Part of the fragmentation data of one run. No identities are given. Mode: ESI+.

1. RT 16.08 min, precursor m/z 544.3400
strong (>30%): 485.2608 146.9810 184.0722 339.2876 544.3344
medium (5-30%): 104.1065 361.2692
weak (<5%): 526.3242

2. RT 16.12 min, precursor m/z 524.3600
strong (>30%): 184.0559 506.4075
medium (5-30%): 505.3832 185.0270 186.0352
weak (<5%): 507.3705 479.4246 339.3831 478.3981

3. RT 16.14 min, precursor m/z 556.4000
strong (>30%): 415.2793 498.3775
medium (5-30%): 539.4011 538.4495 493.3903 511.4360 497.4618 475.3295
weak (<5%): 520.3859

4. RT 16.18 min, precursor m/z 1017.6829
strong (>30%): 184.0722
medium (5-30%): 496.3366 104.1065
weak (<5%): 478.3256 522.3527

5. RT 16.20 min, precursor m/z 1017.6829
strong (>30%): 522.3258 496.3122 625.4254
medium (5-30%): 478.3917 504.4194 510.3408 679.5179 536.3773

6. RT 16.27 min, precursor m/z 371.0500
strong (>30%): 329.0113 330.1597 259.1808 353.2581 355.1355
medium (5-30%): 195.0284 241.1248 311.0976 146.9932 129.0030 295.1176 352.3056 268.2902 269.1913

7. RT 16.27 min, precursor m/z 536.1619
strong (>30%): 299.0602 281.0496 149.0440 415.0344
medium (5-30%): 344.9743 359.0265 221.0832 341.0161 167.0544 223.0621 104.1065 326.9639 184.0720 239.0934

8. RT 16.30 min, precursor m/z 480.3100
strong (>30%): 421.2596 420.2570
medium (5-30%): 163.0142 124.9990 184.0723 181.0251 164.0187 165.0187
weak (<5%): 419.2528 182.0280

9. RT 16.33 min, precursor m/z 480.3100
strong (>30%): 339.2988
medium (5-30%): 462.3593 420.3109 339.9420
weak (<5%): 421.3467

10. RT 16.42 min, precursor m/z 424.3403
strong (>30%): 365.2600 407.3264
medium (5-30%): 263.2348 379.1895 406.2654 245.1602
weak (<5%): 366.1710 230.2490

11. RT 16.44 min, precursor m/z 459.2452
strong (>30%): 459.2430
medium (5-30%): 313.3052 146.9055 441.3066 403.1783 442.3513 415.2525 396.3284 414.3023
weak (<5%): 339.3794 314.3734 361.3149 335.3292 400.4006

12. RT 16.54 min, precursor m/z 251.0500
strong (>30%): 233.1065
medium (5-30%): 215.1898 175.1240 223.2679 209.1488 191.1903 234.0295 193.1607 99.1313 192.1347 123.1106 109.0968 166.9141
weak (<5%): 149.0380

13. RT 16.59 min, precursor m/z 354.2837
strong (>30%): 103.0597 175.0353 337.1882
medium (5-30%): 336.2816 309.1977

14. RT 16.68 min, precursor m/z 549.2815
strong (>30%): 531.4702
medium (5-30%): 530.6596 489.3377 493.1978 491.0988 504.4067 435.1814 488.3349 513.4407 487.4206 532.5719 419.3306 461.5511 506.3139

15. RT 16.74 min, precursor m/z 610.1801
strong (>30%): 355.0678 285.0081
medium (5-30%): 184.0721 221.0830 299.0601 149.0440 281.0496 239.0935 400.9821 415.0346 418.9930
weak (<5%): 266.9968 344.9745 167.0544

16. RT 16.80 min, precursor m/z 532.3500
strong (>30%): 487.2938 391.2840
medium (5-30%): 431.2328 390.3069 389.3356 514.3965
weak (<5%): 515.3555 488.2355

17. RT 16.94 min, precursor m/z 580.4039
strong (>30%): 183.9634 522.4020 535.2728 562.3666
medium (5-30%): 524.1954 439.2737 517.3096 482.4905 563.3655 520.2767
weak (<5%): 561.7293 521.7058

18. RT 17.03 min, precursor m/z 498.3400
strong (>30%): 184.0722 104.1065 185.0759 186.0766
medium (5-30%): 437.2015 498.3429 105.1098 480.3327 167.9786

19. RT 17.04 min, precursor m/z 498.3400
strong (>30%): 480.3663
medium (5-30%): 184.0082 437.2069 453.2607 185.0327 481.3986 186.0528 435.4552
weak (<5%): 104.0647 478.4036

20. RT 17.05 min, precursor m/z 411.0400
strong (>30%): 217.0167
medium (5-30%): 327.0769
weak (<5%): 369.1234

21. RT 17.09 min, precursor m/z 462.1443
strong (>30%): 445.1512 444.5122
medium (5-30%): 399.3153 417.2678 419.2072 443.4164
weak (<5%): 308.3667 100.1019 388.3570 381.2649

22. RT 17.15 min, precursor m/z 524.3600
strong (>30%): 505.3752 506.3509 184.0349
medium (5-30%): 185.0081
weak (<5%): 504.6016 186.0013 507.1758

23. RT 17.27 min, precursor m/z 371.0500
strong (>30%): 195.0350
medium (5-30%): 116.9676 329.0061 310.9955 268.9487 371.0531 106.0859
weak (<5%): 353.0422 159.0142

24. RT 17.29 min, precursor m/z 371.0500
strong (>30%): 329.0185 259.1548 355.0968 353.2370
medium (5-30%): 194.9950 315.1555 311.0525 106.0827 330.1278 129.0699 295.0120 241.1625 147.0605 352.3929

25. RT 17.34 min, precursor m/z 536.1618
strong (>30%): 299.0600 281.0495 149.0440 344.9741
medium (5-30%): 415.0341 167.0544 184.0720 359.0265 221.0827 341.0162 223.0621 225.0415 326.9640 104.1064

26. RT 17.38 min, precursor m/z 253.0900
strong (>30%): 235.1734 211.0490 195.0869
medium (5-30%): 217.2159 193.0464 207.1751 197.1539 225.1891 235.9730 209.1802 175.1472
weak (<5%): 169.0454 123.1326 155.1903

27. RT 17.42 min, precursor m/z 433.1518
strong (>30%): 335.1890 377.1219 320.9965
medium (5-30%): 279.0811 271.1782 215.0951 244.9818 222.9906
weak (<5%): 322.9748 415.2958

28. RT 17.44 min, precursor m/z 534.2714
strong (>30%): 433.1722 478.2148
medium (5-30%): 489.2363
weak (<5%): 488.3958 434.0161

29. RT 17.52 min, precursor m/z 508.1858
strong (>30%): 367.2822 223.0619
medium (5-30%): 299.0602 281.0494 355.0676 297.0830 149.0439 285.0082
weak (<5%): 265.2492 121.1012 451.0865 429.4085 291.3635

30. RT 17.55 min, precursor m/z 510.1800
strong (>30%): 465.0074 447.1143
medium (5-30%): 373.0892 492.3470 184.0349 299.0397 372.1752 223.0399 148.9833 225.0132 371.0672
weak (<5%): 167.0270 463.3963 297.0775

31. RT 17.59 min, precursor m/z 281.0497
strong (>30%): 281.0497
medium (5-30%): 265.0182
weak (<5%): 266.9975

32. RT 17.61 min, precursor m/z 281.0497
strong (>30%): 263.1414
medium (5-30%): 264.1760 245.1850 221.2052 246.1351 235.1870 239.1419 151.1109 123.0909
weak (<5%): 207.1464 149.1053 137.0534 105.0062 155.1509

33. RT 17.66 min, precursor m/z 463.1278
strong (>30%): 447.1820 419.3048 446.3851
medium (5-30%): 113.0418 307.2361 171.1512 445.3881 401.3484 390.3465 289.1720 406.3545
weak (<5%): 404.3887 448.2664 305.9695

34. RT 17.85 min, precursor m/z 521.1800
strong (>30%): 184.0721 104.1064
medium (5-30%): 185.0755 477.2559
weak (<5%): 109.1004 500.6656 100.1118 94.9669 189.8826 135.8663 405.2221 400.2512

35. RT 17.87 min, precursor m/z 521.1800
strong (>30%): 503.4384 502.4074
medium (5-30%): 184.0929 512.9417 504.6708 463.3775 461.5377 485.5497 462.3824 459.3610 477.3598 489.4320 457.5293 478.4398

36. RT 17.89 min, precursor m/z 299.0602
strong (>30%): 281.1892 283.0369 256.2090 267.2361
medium (5-30%): 199.0206 239.1427 240.1910 282.2081 253.2189 254.2228 257.1833 237.1474 207.0570 195.1986

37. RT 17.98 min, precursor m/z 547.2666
strong (>30%): 529.3801 530.4467
medium (5-30%): 528.5165 487.2076 184.0332 445.3346 488.2834 502.3051 484.1185 489.2680 460.3126 501.6070 446.2069 442.3680

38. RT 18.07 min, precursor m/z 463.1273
strong (>30%): 257.0319 193.0609 431.1712
medium (5-30%): 163.0509 367.2015 177.0667 364.2416 179.0475 385.2091 407.1013 281.1286 197.0543 255.7276 312.3163

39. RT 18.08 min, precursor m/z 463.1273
strong (>30%): 446.1476 445.4788 256.9849
medium (5-30%): 444.3248 431.2094 407.1302 297.1381 418.3821 403.3666 375.2482 405.2939
weak (<5%): 427.3900 399.4019 420.4253

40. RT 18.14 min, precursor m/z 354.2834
strong (>30%): 103.0309 175.0381 337.2321
medium (5-30%): 266.9103 336.4082
weak (<5%): 309.2393

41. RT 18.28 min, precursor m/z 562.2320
strong (>30%): 461.3652 544.2888 421.2947
medium (5-30%): 502.3753 545.3865 504.4356 222.0275 499.4085 458.3046 445.2382 526.3828 463.1130 443.4217 365.3386

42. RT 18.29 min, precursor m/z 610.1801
strong (>30%): 355.0676 285.0078
medium (5-30%): 221.0828 299.0599 149.0439 281.0494 239.0932 400.9829 415.0341 184.0723 418.9924
weak (<5%): 266.9976 344.9748

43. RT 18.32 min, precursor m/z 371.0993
strong (>30%): 195.0348
medium (5-30%): 116.9674 285.0081 355.0677 268.9483 310.9952 106.0858
weak (<5%): 329.0056

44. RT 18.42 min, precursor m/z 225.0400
strong (>30%): 207.1023 209.0103
medium (5-30%): 183.0728 179.1886 189.1373 208.0984 165.1985 108.9430 111.0301 123.1249 141.0273
weak (<5%): 181.1437 137.1560 193.1225

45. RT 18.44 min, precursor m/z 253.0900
strong (>30%): 235.1797 211.0334 195.0316
medium (5-30%): 217.2323 207.1916 193.1145 168.9836 151.1711
weak (<5%): 99.0346 183.2192

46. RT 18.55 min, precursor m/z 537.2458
strong (>30%): 300.0608 149.0441 299.0603 282.0501 281.0497 345.9745 321.0273
medium (5-30%): 184.0722 173.0799 416.0342 344.9746 167.0546 150.0428 360.0277

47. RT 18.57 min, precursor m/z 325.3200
strong (>30%): 123.1158 307.2579 109.1006 97.1003 237.1071 163.1456 307.2053 303.2141 116.9875 95.0841 258.8853 132.8249 106.8442 123.0244

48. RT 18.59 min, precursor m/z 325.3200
strong (>30%): 307.2390
medium (5-30%): 280.2779 279.1794 165.2130 289.2995 267.2193 265.1711 123.1206 153.1479 251.1783 308.1891
weak (<5%): 283.1348 137.0844 163.2084

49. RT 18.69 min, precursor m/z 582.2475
strong (>30%): 433.1515 377.0895 321.0271 244.9962
medium (5-30%): 147.0197 147.1160
weak (<5%): 165.0301

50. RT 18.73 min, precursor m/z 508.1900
strong (>30%): 463.0810 445.1606 490.3218 371.0919
medium (5-30%): 367.1819 223.0811 297.0042 421.2993 491.3584 148.9522 489.2694 307.1667 448.4111
weak (<5%): 167.0175

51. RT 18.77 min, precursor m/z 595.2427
strong (>30%): 577.3251 184.0864 537.4742 496.4434 535.3602 495.2806 549.3524 576.4315
medium (5-30%): 578.5778 531.5532 449.2883 195.0052 519.2723 521.4756

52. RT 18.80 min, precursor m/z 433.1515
strong (>30%): 377.0829
medium (5-30%): 320.9254 415.2997 322.8644 244.9848
weak (<5%): 335.2246 210.9577 127.1478 289.2262 416.3705 318.9571 378.0780 275.0096

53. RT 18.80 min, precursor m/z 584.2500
strong (>30%): 433.1516 377.0895
medium (5-30%): 321.0270 435.1577 434.1543 379.0954
weak (<5%): 244.9959 378.0925

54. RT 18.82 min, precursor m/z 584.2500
strong (>30%): 433.1675
medium (5-30%): 539.2178 435.1501 567.4803 434.1758

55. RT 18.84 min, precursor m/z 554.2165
strong (>30%): 537.3932 509.2401 491.3834 536.5428 494.2070
medium (5-30%): 535.6224 433.2255 518.3032 283.3051 496.4156 451.3528 466.3128 495.4394 511.4328

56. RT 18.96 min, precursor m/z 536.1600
strong (>30%): 299.0602 281.0497 415.0344 149.0440 173.0798
medium (5-30%): 344.9744 359.0262 184.0721 221.0830 223.0621 167.0544 364.2587 341.0163 503.1049

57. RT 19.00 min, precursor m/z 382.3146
strong (>30%): 103.0489 364.2273 175.0462 337.3126
medium (5-30%): 365.3244 319.1518 336.2812 322.2600 346.2578
weak (<5%): 338.0582 294.1324 340.2184 347.3664

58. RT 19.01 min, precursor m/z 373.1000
strong (>30%): 283.2619
medium (5-30%): 284.2651 287.0052 357.0660
weak (<5%): 196.0379

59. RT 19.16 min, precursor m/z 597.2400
strong (>30%): 579.4792
medium (5-30%): 534.5969 552.5117 537.3127 539.3865 580.4420 515.3675 536.2726 456.4366 541.2360 533.4158 521.3276 490.2394 578.7592

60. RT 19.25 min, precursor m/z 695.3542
strong (>30%): 184.0721
medium (5-30%): 610.3181 185.0751 195.0345 100.1112
weak (<5%): 241.8615 549.6920 610.9892 673.2282 273.1182 98.0839 156.0549 330.7036 97.0669

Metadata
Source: Mus musculus
Acquired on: LTQ Orbitrap Velos
Sample: method: lipidomics LC-MS/MS positive mode, LTQ Orbitrap Velos; material: lung; time: 2 days
Title: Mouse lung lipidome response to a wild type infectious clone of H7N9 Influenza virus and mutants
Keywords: omics, lipidomics, H7N9
